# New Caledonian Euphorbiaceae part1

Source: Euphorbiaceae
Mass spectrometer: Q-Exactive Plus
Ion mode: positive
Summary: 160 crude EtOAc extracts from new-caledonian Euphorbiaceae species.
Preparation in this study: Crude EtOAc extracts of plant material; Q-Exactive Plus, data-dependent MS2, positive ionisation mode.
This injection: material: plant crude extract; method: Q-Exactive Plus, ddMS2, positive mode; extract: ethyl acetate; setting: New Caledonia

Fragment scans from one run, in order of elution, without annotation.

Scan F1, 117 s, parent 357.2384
85.0652 211 | 96.0811 94 | 112.0757 30 | 113.0599 151 | 113.1076 34 | 114.0915 1000 | 115.0949 35 | 132.1019 100 | 190.1227 69 | 207.1486 41 | 208.1331 209 | 227.1754 69 | 228.1593 236 | 245.1856 81

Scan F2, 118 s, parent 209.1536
83.0496 257 | 95.0495 578 | 99.0444 346 | 107.0858 555 | 121.1013 1000 | 125.0962 274 | 133.1012 417 | 149.1323 336 | 151.1115 249 | 167.1430 363 | 173.1325 280 | 191.1430 298 | 203.9382 334 | 209.1535 399

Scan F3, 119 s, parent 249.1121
129.0699 235 | 131.0855 341 | 157.0651 171 | 159.0802 802 | 161.0961 210 | 170.0723 100 | 171.0804 175 | 187.0753 510 | 189.0909 347 | 199.0751 114 | 204.0780 406 | 216.0776 113 | 231.1013 253 | 249.1118 1000

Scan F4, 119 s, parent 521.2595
69.0340 470 | 83.0493 119 | 85.0287 239 | 87.0446 547 | 97.0285 466 | 99.0443 112 | 109.1012 348 | 115.0389 473 | 133.0499 108 | 133.1012 92 | 151.1113 436 | 167.1431 579 | 169.1221 683 | 209.1533 1000

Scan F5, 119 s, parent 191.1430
105.0701 956 | 107.0857 323 | 119.0856 132 | 121.0648 171 | 121.1012 260 | 131.0855 264 | 133.1011 598 | 135.0804 137 | 145.1011 227 | 147.1165 133 | 149.0960 217 | 149.1324 342 | 173.1323 610 | 191.1429 1000

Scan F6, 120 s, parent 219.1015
129.0699 127 | 131.0854 289 | 141.0698 160 | 157.0646 175 | 158.0726 68 | 159.0803 282 | 169.0645 130 | 174.0674 475 | 175.0750 135 | 186.0674 114 | 189.0908 1000 | 190.0939 62 | 201.0908 374 | 219.1013 393

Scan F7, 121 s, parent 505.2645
69.0340 358 | 85.0288 250 | 87.0444 407 | 95.0858 182 | 97.0287 435 | 99.0807 1000 | 115.0391 434 | 119.0857 242 | 133.0499 178 | 133.1011 340 | 135.1167 179 | 155.1065 133 | 175.1481 723 | 193.1589 185

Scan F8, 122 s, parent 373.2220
85.0288 157 | 93.0701 61 | 95.0494 55 | 95.0859 129 | 97.0286 53 | 99.0444 63 | 99.0807 1000 | 109.1013 149 | 133.1012 52 | 135.1167 143 | 137.0959 108 | 155.1064 108 | 175.1479 99 | 193.1586 123

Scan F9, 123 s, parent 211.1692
81.0704 130 | 83.0860 172 | 95.0495 451 | 95.0859 328 | 99.0444 123 | 99.0808 1000 | 109.0650 125 | 109.1014 509 | 133.1011 122 | 135.1169 150 | 137.0960 312 | 155.1066 270 | 175.1480 155 | 193.1586 171

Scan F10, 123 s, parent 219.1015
129.0699 154 | 131.0855 276 | 141.0698 158 | 157.0647 194 | 158.0726 77 | 159.0804 270 | 169.0647 135 | 174.0674 462 | 175.0751 107 | 186.0675 122 | 189.0909 1000 | 190.0944 71 | 201.0909 391 | 219.1014 396

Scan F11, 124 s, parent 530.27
121.1015 22 | 177.1641 16 | 249.1121 18 | 275.0728 35 | 335.0947 243 | 336.0983 48 | 397.2198 26 | 398.2190 14 | 530.2657 1000

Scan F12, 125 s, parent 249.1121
129.0700 225 | 131.0856 331 | 143.0856 85 | 157.0649 169 | 159.0804 761 | 161.0960 201 | 171.0804 167 | 187.0754 552 | 189.0910 312 | 199.0752 104 | 204.0780 393 | 216.0784 137 | 231.1014 233 | 249.1121 1000

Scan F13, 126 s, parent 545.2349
63.9766 527 | 63.9803 387 | 98.9759 128 | 158.9965 837 | 177.0077 353 | 219.0184 375 | 237.0268 219 | 267.1275 373 | 269.1437 330 | 291.1266 261 | 293.1425 1000 | 311.1534 305 | 413.1827 920 | 527.2482 360

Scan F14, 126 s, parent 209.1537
81.0704 103 | 95.0495 586 | 97.0652 299 | 99.0444 192 | 107.0859 195 | 109.0651 1000 | 109.1015 264 | 121.1013 239 | 133.1012 274 | 135.0805 118 | 153.0909 459 | 173.1326 158 | 191.1430 168 | 209.1534 194

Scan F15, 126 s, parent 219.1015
129.0700 162 | 131.0856 295 | 141.0699 181 | 157.0648 189 | 159.0805 273 | 169.0646 145 | 174.0675 541 | 175.0733 179 | 186.0675 126 | 189.0910 1000 | 190.0943 246 | 201.0910 393 | 202.0944 106 | 219.1016 373

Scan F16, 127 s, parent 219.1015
129.0701 121 | 131.0856 267 | 141.0699 176 | 157.0649 173 | 158.0730 78 | 159.0805 297 | 169.0646 137 | 174.0676 513 | 175.0751 127 | 186.0676 128 | 189.0910 1000 | 190.0945 79 | 201.0910 420 | 219.1016 413

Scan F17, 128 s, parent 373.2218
85.0289 186 | 93.0704 52 | 95.0494 59 | 95.0858 128 | 99.0444 56 | 99.0807 1000 | 107.0857 67 | 109.1014 161 | 133.1012 62 | 135.1167 160 | 137.0959 111 | 155.1068 103 | 175.1481 82 | 193.1586 131

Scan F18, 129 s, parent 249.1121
129.0699 200 | 131.0856 327 | 143.0854 99 | 157.0647 171 | 159.0804 725 | 161.0961 234 | 171.0803 154 | 187.0753 518 | 189.0910 281 | 199.0748 87 | 204.0781 332 | 216.0782 116 | 231.1015 215 | 249.1121 1000

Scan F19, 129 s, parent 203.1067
128.0622 96 | 137.0599 37 | 143.0493 38 | 143.0855 392 | 144.0889 26 | 160.0522 31 | 161.0598 72 | 162.0675 146 | 171.0804 587 | 172.0839 61 | 174.0674 169 | 175.0754 364 | 188.0832 166 | 203.1067 1000

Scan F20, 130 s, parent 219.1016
129.0699 157 | 131.0855 294 | 141.0698 204 | 157.0647 202 | 159.0803 285 | 169.0645 155 | 174.0674 548 | 175.0733 184 | 186.0675 147 | 189.0908 1000 | 190.0942 249 | 201.0908 398 | 202.0942 120 | 219.1014 371

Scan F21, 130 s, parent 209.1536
71.0497 68 | 83.0496 47 | 95.0495 1000 | 96.0526 44 | 99.0443 300 | 109.0650 88 | 121.1014 42 | 133.1011 77 | 151.1115 46 | 153.0909 337 | 165.1272 105 | 173.1324 55 | 191.1431 45 | 209.1533 87

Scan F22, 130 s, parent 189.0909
64.9967 13 | 128.0624 17 | 129.0699 222 | 131.0856 49 | 143.0854 13 | 146.0726 14 | 157.0647 180 | 158.0725 48 | 161.0593 24 | 161.0960 56 | 173.0593 13 | 174.0674 428 | 175.0712 27 | 189.0909 1000

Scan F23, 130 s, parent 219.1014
63.9405 72 | 129.0699 145 | 131.0856 292 | 141.0697 183 | 157.0647 182 | 158.0729 73 | 159.0804 307 | 169.0647 145 | 174.0674 439 | 175.0747 102 | 186.0676 124 | 189.0909 1000 | 201.0909 384 | 219.1014 403

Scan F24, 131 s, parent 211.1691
81.0703 84 | 83.0860 88 | 95.0495 650 | 95.0859 367 | 99.0444 149 | 99.0808 1000 | 107.0858 96 | 109.1014 412 | 135.1168 167 | 137.0961 468 | 155.1065 343 | 175.1479 85 | 193.1587 144 | 211.1689 117

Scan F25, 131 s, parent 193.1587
55.0549 200 | 85.0652 370 | 93.0702 301 | 95.0859 258 | 99.0808 1000 | 107.0858 333 | 109.1014 805 | 119.0856 182 | 121.1014 135 | 133.1012 332 | 135.1168 529 | 137.0961 507 | 175.1481 237 | 193.1587 977

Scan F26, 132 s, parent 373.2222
85.0288 263 | 95.0495 90 | 95.0859 218 | 99.0443 82 | 99.0807 1000 | 107.0858 82 | 109.1014 193 | 123.1169 75 | 135.1168 193 | 137.0961 173 | 155.1065 345 | 175.1480 74 | 193.1586 184 | 211.1689 293

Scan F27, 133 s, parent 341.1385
114.0915 190 | 137.0596 1000 | 175.0754 199 | 187.0751 326 | 189.0910 217 | 211.0751 163 | 231.0803 180 | 239.0700 258 | 263.1067 325 | 270.0884 337 | 271.0963 382 | 276.0780 188 | 291.1013 791 | 308.1039 159

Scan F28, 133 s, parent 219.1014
129.0699 127 | 131.0855 270 | 141.0697 163 | 157.0647 180 | 158.0726 67 | 159.0803 276 | 169.0645 127 | 174.0674 469 | 175.0751 122 | 186.0672 122 | 189.0908 1000 | 191.1066 65 | 201.0907 406 | 219.1013 409

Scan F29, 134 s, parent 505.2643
63.8928 232 | 69.0341 375 | 85.0288 223 | 87.0444 488 | 97.0288 345 | 99.0807 1000 | 109.1013 155 | 115.0391 446 | 133.0496 223 | 135.1168 220 | 137.0962 141 | 155.1066 409 | 193.1586 160 | 211.1690 398

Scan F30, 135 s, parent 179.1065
91.0546 55 | 93.0702 127 | 105.0700 96 | 107.0857 340 | 109.1012 37 | 119.0855 51 | 121.0649 55 | 123.0441 30 | 133.1011 594 | 134.9561 57 | 135.1168 31 | 151.1115 35 | 161.0959 281 | 179.1064 1000

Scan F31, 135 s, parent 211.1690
69.0704 148 | 81.0703 152 | 95.0495 192 | 95.0858 366 | 99.0807 292 | 107.0857 189 | 109.0650 128 | 109.1013 1000 | 119.0856 182 | 133.1011 183 | 135.1167 627 | 137.0959 268 | 175.1479 153 | 193.1586 140

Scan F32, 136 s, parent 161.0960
91.0546 110 | 93.0703 32 | 105.0702 454 | 119.0857 67 | 131.0856 54 | 133.0651 38 | 133.1012 1000 | 134.1045 37 | 143.0850 33 | 146.0724 34 | 161.0960 424

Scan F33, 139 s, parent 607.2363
95.0106 97 | 113.0210 180 | 185.0419 400 | 189.0515 184 | 201.0364 172 | 203.0526 98 | 217.0835 100 | 234.0860 1000 | 235.0924 127 | 379.1364 118 | 381.1178 116 | 395.1304 192 | 396.1395 375 | 607.2361 477

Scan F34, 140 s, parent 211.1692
81.0704 150 | 85.0652 156 | 95.0495 412 | 95.0859 461 | 99.0444 175 | 99.0807 1000 | 107.0858 154 | 109.1014 726 | 135.1167 417 | 137.0960 376 | 153.1270 141 | 155.1066 270 | 175.1476 140 | 193.1587 142

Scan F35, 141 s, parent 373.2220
85.0287 340 | 93.0702 84 | 95.0495 102 | 95.0858 203 | 99.0806 1000 | 107.0855 87 | 109.1013 215 | 121.1011 80 | 135.1166 201 | 137.0958 167 | 155.1064 324 | 175.1478 100 | 193.1585 209 | 211.1688 294

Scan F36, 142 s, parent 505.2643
69.0340 256 | 85.0288 165 | 87.0444 324 | 95.0858 78 | 97.0287 331 | 99.0807 1000 | 109.1013 113 | 115.0390 300 | 133.0494 145 | 135.1166 137 | 137.0958 91 | 155.1063 96 | 193.1584 161 | 211.1688 87

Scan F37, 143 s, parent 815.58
64.0796 68 | 815.5810 1000

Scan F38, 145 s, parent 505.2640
69.0340 295 | 85.0288 174 | 87.0445 313 | 95.0857 112 | 97.0287 322 | 99.0807 1000 | 109.1014 98 | 115.0392 338 | 133.0494 135 | 135.1166 147 | 137.0958 111 | 155.1068 114 | 193.1584 180 | 211.1691 96

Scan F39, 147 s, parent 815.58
267.2093 5 | 310.6901 6 | 352.8084 6 | 404.0125 5 | 487.8649 5 | 564.4413 5 | 815.5804 1000

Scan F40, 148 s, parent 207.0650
64.9802 75 | 91.0545 373 | 119.0492 1000 | 119.0857 66 | 123.0804 85 | 147.0439 798 | 157.0397 104 | 161.1316 83 | 175.0387 763 | 179.0705 123 | 184.9689 124 | 189.1276 77 | 192.0415 150 | 207.0651 288

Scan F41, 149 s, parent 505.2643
63.9329 199 | 69.0341 266 | 85.0288 169 | 87.0445 337 | 95.0856 91 | 97.0287 320 | 99.0807 1000 | 109.1013 95 | 114.0915 237 | 115.0391 302 | 133.0492 143 | 135.1166 125 | 155.1066 114 | 193.1589 161

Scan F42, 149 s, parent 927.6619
927.6612 1000

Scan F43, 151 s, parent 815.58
114.0922 7 | 350.3329 6 | 815.5803 1000

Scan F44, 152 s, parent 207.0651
64.0547 33 | 91.0546 97 | 119.0492 255 | 136.0521 21 | 147.0439 235 | 148.0515 25 | 151.0752 124 | 164.0465 26 | 175.0388 221 | 179.0700 153 | 184.9688 37 | 191.0340 31 | 192.0414 113 | 207.0650 1000

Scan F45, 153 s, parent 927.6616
927.6607 1000

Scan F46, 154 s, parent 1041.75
1040.7449 890 | 1041.7472 1000

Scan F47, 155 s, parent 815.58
63.9819 90 | 114.0914 10 | 177.0549 9 | 396.0414 6 | 461.2696 6 | 519.3049 7 | 530.3098 6 | 531.4586 6 | 815.5800 1000

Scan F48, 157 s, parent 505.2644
64.0824 125 | 69.0340 306 | 85.0287 236 | 87.0444 332 | 97.0286 385 | 99.0806 1000 | 109.1012 139 | 114.0915 128 | 115.0391 372 | 133.0493 179 | 135.1167 281 | 155.1062 188 | 193.1584 168 | 211.1686 172

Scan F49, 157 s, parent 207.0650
91.0545 388 | 119.0491 1000 | 147.0438 856 | 148.0470 55 | 151.0752 108 | 157.0398 99 | 161.0596 72 | 164.0466 80 | 175.0386 812 | 176.0828 458 | 179.0701 182 | 184.9689 138 | 192.0415 147 | 207.0647 522

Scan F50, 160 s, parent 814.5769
88.9995 5 | 102.1122 6 | 106.0679 6 | 814.5756 1000

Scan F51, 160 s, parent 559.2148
96.0805 106 | 114.0915 947 | 228.1587 163 | 397.2549 1000 | 559.2112 852

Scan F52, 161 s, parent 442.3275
63.9131 35 | 96.0810 41 | 114.0913 1000 | 115.0754 32 | 115.0945 35 | 132.1018 43 | 197.1643 34 | 209.1643 45 | 227.1749 92 | 228.1588 328 | 245.1854 112 | 340.2591 48 | 341.2420 98 | 358.2694 56

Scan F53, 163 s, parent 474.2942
65.0969 59 | 114.0912 140 | 145.8953 12 | 226.1916 10 | 228.1593 12 | 327.2252 13 | 368.3204 11 | 474.2931 1000

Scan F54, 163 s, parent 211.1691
71.0497 173 | 81.0338 129 | 83.0494 164 | 95.0493 1000 | 95.0859 167 | 99.0807 282 | 105.0699 136 | 107.0855 335 | 109.1011 296 | 133.1010 122 | 135.1163 191 | 137.0957 593 | 155.1061 228 | 175.1485 130

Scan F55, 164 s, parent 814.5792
114.0919 18 | 173.8772 10 | 301.2674 11 | 715.2044 12 | 814.5771 1000

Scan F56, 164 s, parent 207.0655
91.0546 411 | 115.9643 53 | 119.0492 1000 | 147.0439 871 | 148.0474 58 | 151.0751 74 | 157.0395 80 | 164.0466 133 | 175.0388 777 | 176.0828 139 | 179.0700 215 | 184.9693 132 | 192.0414 192 | 207.0650 422

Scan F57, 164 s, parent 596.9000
96.0811 24 | 114.0914 208 | 209.1649 25 | 228.1598 72 | 271.0597 1000 | 272.0642 45 | 596.8992 697

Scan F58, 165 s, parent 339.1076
69.0339 55 | 81.0338 127 | 85.0287 51 | 109.0285 63 | 114.0913 106 | 145.0281 442 | 177.0543 1000 | 178.0575 54

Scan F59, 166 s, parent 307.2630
67.0546 160 | 69.0703 583 | 81.0702 315 | 83.0858 144 | 95.0855 216 | 99.0442 125 | 103.0389 131 | 109.1012 663 | 121.1011 199 | 123.1166 137 | 127.0388 177 | 179.1429 370 | 243.1372 126 | 307.2625 1000

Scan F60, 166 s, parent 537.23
63.9469 51 | 63.9505 181 | 114.0913 291 | 133.1008 155 | 185.0420 28 | 228.1595 69 | 231.1346 31 | 267.0829 30 | 285.0940 66 | 287.0729 141 | 329.0839 233 | 347.0939 430 | 475.2325 28 | 537.2299 1000

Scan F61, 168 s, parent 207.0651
91.0545 354 | 119.0491 1000 | 120.0524 53 | 147.0438 875 | 148.0473 43 | 151.0751 60 | 157.0395 106 | 164.0464 132 | 175.0387 776 | 176.0419 71 | 179.0700 215 | 184.9690 99 | 192.0414 209 | 207.0648 384

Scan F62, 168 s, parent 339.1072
63.9603 142 | 69.0339 54 | 81.0340 107 | 85.0288 39 | 97.1014 87 | 109.0285 57 | 114.0916 79 | 145.0282 363 | 177.0544 1000 | 178.0576 47

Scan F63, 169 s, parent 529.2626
104.1398 9 | 114.0915 134 | 177.0558 10 | 195.1737 18 | 209.1649 16 | 228.1596 10 | 238.1913 11 | 322.2487 11 | 335.0955 43 | 397.2189 11 | 529.2610 1000

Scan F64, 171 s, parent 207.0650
91.0544 370 | 119.0490 1000 | 147.0436 928 | 148.0470 66 | 151.0752 66 | 157.0390 108 | 164.0465 155 | 175.0385 762 | 176.0420 55 | 176.0828 59 | 179.0698 178 | 184.9686 105 | 192.0412 219 | 207.0647 417

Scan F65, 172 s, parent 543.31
85.1221 12 | 114.0915 88 | 182.0929 15 | 381.2617 15 | 506.9648 13 | 513.3018 156 | 514.3081 16 | 543.3135 1000

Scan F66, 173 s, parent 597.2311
114.0914 175 | 143.0473 30 | 167.0695 33 | 177.0536 27 | 255.2102 34 | 349.1335 26 | 406.2315 32 | 517.2198 230 | 535.2294 1000 | 536.2324 143 | 553.2396 177 | 554.2421 36

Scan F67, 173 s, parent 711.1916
119.0492 48 | 147.0437 910 | 177.0541 43 | 283.0589 233 | 295.0595 71 | 309.0750 59 | 313.0697 1000 | 314.0728 51 | 323.0908 135 | 337.0696 247 | 361.0697 143 | 367.0793 51 | 379.0805 375 | 397.0930 54

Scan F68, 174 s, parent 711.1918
147.0437 1000 | 148.0472 117 | 177.0546 73 | 283.0590 259 | 284.0622 58 | 295.0578 69 | 313.0699 891 | 314.0728 224 | 323.0903 127 | 337.0699 221 | 338.0735 87 | 361.0696 126 | 379.0807 315 | 380.0829 115

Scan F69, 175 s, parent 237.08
55.9350 162 | 169.9328 89 | 176.0466 453 | 178.0622 250 | 183.9117 239 | 191.0336 325 | 193.0493 376 | 201.9223 134 | 203.9383 104 | 204.0417 386 | 207.0284 425 | 213.9224 313 | 222.0518 1000 | 223.0551 84

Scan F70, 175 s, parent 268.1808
74.0969 1000 | 75.1002 22 | 175.1228 116 | 195.0914 473 | 196.0944 34 | 268.1800 135

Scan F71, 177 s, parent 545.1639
87.0446 29 | 114.0914 81 | 145.0283 48 | 147.0436 24 | 175.0390 42 | 177.0546 84 | 207.0645 73 | 229.0687 69 | 251.0676 135 | 275.0723 36 | 317.0840 1000 | 318.0855 26 | 413.1227 32 | 545.1637 594

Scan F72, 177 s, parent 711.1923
119.0492 59 | 147.0439 1000 | 177.0544 97 | 283.0594 248 | 295.0599 50 | 313.0702 900 | 314.0728 75 | 323.0895 97 | 337.0702 294 | 361.0695 96 | 367.0809 65 | 379.0810 275 | 397.0914 92 | 415.1023 50

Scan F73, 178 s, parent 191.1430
71.0496 213 | 105.0701 169 | 107.0857 524 | 109.0650 155 | 109.1014 669 | 121.1012 417 | 123.0805 146 | 131.0854 388 | 133.1012 307 | 135.0803 501 | 147.1168 197 | 149.1325 162 | 173.1324 490 | 191.1429 1000

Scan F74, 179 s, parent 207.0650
91.0545 402 | 119.0492 1000 | 120.0526 58 | 147.0438 902 | 148.0469 59 | 151.0751 70 | 157.0393 107 | 164.0465 135 | 175.0388 778 | 176.0426 63 | 179.0701 239 | 184.9690 102 | 192.0412 200 | 207.0648 415

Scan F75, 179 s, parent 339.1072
69.0340 56 | 81.0339 141 | 85.0287 37 | 109.0286 53 | 145.0282 363 | 177.0544 1000 | 178.0579 45

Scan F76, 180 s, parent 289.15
92.0495 25 | 94.0654 109 | 195.0914 1000 | 196.0948 232 | 289.1523 204

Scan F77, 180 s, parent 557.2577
114.0910 31 | 263.1612 1000 | 264.1646 64 | 317.0837 706 | 318.0865 34 | 557.2536 371

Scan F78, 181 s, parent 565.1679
114.0913 98 | 135.0428 27 | 147.0436 27 | 161.9251 25 | 175.0371 24 | 177.0537 49 | 289.0681 43 | 385.3096 24 | 435.1041 214 | 436.1100 26 | 453.1143 129 | 510.0339 27 | 547.1609 24 | 565.1677 1000

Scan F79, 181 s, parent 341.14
114.0913 750 | 137.0595 1000 | 175.0752 175 | 177.0546 283 | 178.0575 278 | 187.0748 334 | 189.0908 193 | 211.0751 185 | 231.0801 228 | 239.0694 201 | 263.1059 419 | 270.0876 266 | 271.0963 383 | 291.1010 687

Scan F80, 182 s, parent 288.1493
94.0653 94 | 131.0492 44 | 195.0912 1000 | 196.0950 49 | 288.1487 667

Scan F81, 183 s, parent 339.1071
69.0340 64 | 81.0340 133 | 85.0287 47 | 109.0285 68 | 145.0281 376 | 177.0543 1000 | 178.0565 61

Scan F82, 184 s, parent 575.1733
114.0913 124 | 132.8407 31 | 159.0050 250 | 175.0382 56 | 185.0417 114 | 207.0650 125 | 216.0751 153 | 313.0865 37 | 321.0575 1000 | 322.0592 42 | 331.0979 399 | 349.0505 35 | 449.1017 43 | 467.1152 513

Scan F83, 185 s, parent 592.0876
91.0546 1000 | 114.0910 182 | 198.9669 67 | 207.9447 82 | 208.9531 76 | 225.9553 273 | 234.9898 93 | 249.9553 582 | 275.9705 93 | 281.9979 453 | 291.9654 96 | 300.0056 101 | 351.9878 440 | 352.9940 72

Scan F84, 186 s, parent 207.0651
91.0545 406 | 115.9642 56 | 119.0491 1000 | 147.0438 890 | 148.0472 59 | 151.0751 73 | 157.0393 97 | 164.0462 159 | 175.0387 859 | 176.0422 49 | 179.0699 194 | 184.9691 85 | 192.0414 188 | 207.0648 461

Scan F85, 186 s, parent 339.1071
64.0084 111 | 69.0340 44 | 81.0339 131 | 85.0286 47 | 109.0285 46 | 114.0912 31 | 145.0283 394 | 177.0544 1000 | 178.0575 55

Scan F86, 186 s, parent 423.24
114.0914 137 | 203.0528 141 | 266.9470 60 | 269.1351 134 | 305.8957 62 | 423.2363 1000

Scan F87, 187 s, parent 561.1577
114.0915 102 | 145.0275 53 | 147.0430 47 | 159.0052 181 | 177.0543 91 | 314.1335 47 | 317.0833 1000 | 321.0573 82 | 453.0997 293

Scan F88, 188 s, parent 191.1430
63.9994 166 | 95.0494 83 | 105.9631 85 | 107.0857 219 | 121.0649 116 | 121.1012 193 | 131.0854 105 | 133.1012 153 | 135.0803 179 | 147.1166 125 | 149.0961 103 | 149.1323 99 | 173.1322 206 | 191.1428 1000

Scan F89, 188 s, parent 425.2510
59.8887 16 | 114.0914 111 | 165.1125 17 | 292.0377 19 | 425.2503 1000

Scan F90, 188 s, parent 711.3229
93.0701 32 | 95.0863 22 | 99.0806 198 | 109.1015 20 | 135.1164 37 | 137.0957 23 | 145.0282 191 | 155.1067 39 | 177.0544 1000 | 178.0583 27 | 211.1687 34 | 321.0951 24

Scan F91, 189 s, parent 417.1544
64.0974 64 | 107.0489 40 | 114.0913 96 | 145.0646 20 | 161.0583 21 | 167.0700 1000 | 168.0734 44 | 173.0596 194 | 181.0493 479 | 191.0695 107 | 205.0853 65 | 233.0791 38 | 379.1409 21 | 417.1540 35
